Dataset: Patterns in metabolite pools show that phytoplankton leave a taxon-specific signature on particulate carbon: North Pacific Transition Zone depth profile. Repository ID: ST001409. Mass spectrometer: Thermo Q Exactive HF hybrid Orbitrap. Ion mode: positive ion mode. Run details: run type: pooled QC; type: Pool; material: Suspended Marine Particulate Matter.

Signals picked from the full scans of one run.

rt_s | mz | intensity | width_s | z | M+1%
879 | 364.013 | 2.7e5 | 19 | - | -
879 | 345.989 | 2.0e5 | 20 | - | -
880 | 133.028 | 2.5e7 | 23 | 1 | 0
880 | 248.022 | 1.7e7 | 22 | - | -
880 | 593.003 | 7.4e6 | 17 | 1 | 7
880 | 363.015 | 7.4e6 | 19 | - | -
880 | 478.010 | 6.2e6 | 18 | 1 | 5
880 | 707.997 | 4.8e6 | 17 | 1 | 12
880 | 230.995 | 3.5e6 | 21 | - | -
880 | 822.991 | 2.0e6 | 15 | 1 | 23
880 | 250.018 | 1.6e6 | 21 | - | -
880 | 365.011 | 9.5e5 | 20 | - | -
880 | 575.977 | 6.8e5 | 17 | - | -
880 | 765.494 | 4.2e5 | 12 | 1 | 69
880 | 232.991 | 3.6e5 | 20 | - | -
880 | 880.488 | 3.3e5 | 12 | 1 | 68
880 | 250.026 | 3.1e5 | 21 | - | -
880 | 333.968 | 2.1e5 | 26 | - | -
880 | 99.056 | 2.0e5 | 5 | - | -
880 | 596.996 | 1.8e5 | 16 | - | -
881 | 650.501 | 2.5e5 | 10 | - | -
882 | 249.020 | 3.2e5 | 21 | - | -
882 | 188.958 | 3.1e5 | 168 | - | -
882 | 134.027 | 2.0e5 | 21 | - | -
882 | 134.025 | 1.8e5 | 21 | - | -
884 | 260.001 | 3.5e5 | 49 | - | -
884 | 190.957 | 3.3e5 | 149 | - | -
884 | 252.977 | 2.2e5 | 36 | - | -
884 | 481.904 | 1.9e5 | 26 | - | -
884 | 292.942 | 1.9e5 | 37 | - | -
885 | 265.004 | 6.1e5 | 65 | 1 | 4
892 | 292.014 | 3.1e5 | 65 | - | -
896 | 250.988 | 5.3e6 | 111 | - | -
898 | 268.014 | 5.4e5 | 122 | - | -
910 | 282.279 | 2.7e5 | 535 | - | -
919 | 237.911 | 3.0e5 | 258 | - | -
931 | 111.056 | 2.4e5 | 60 | - | -
958 | 111.056 | 2.4e5 | 361 | - | -
960 | 95.061 | 1.2e6 | 421 | - | -
973 | 312.041 | 4.6e5 | 186 | - | -
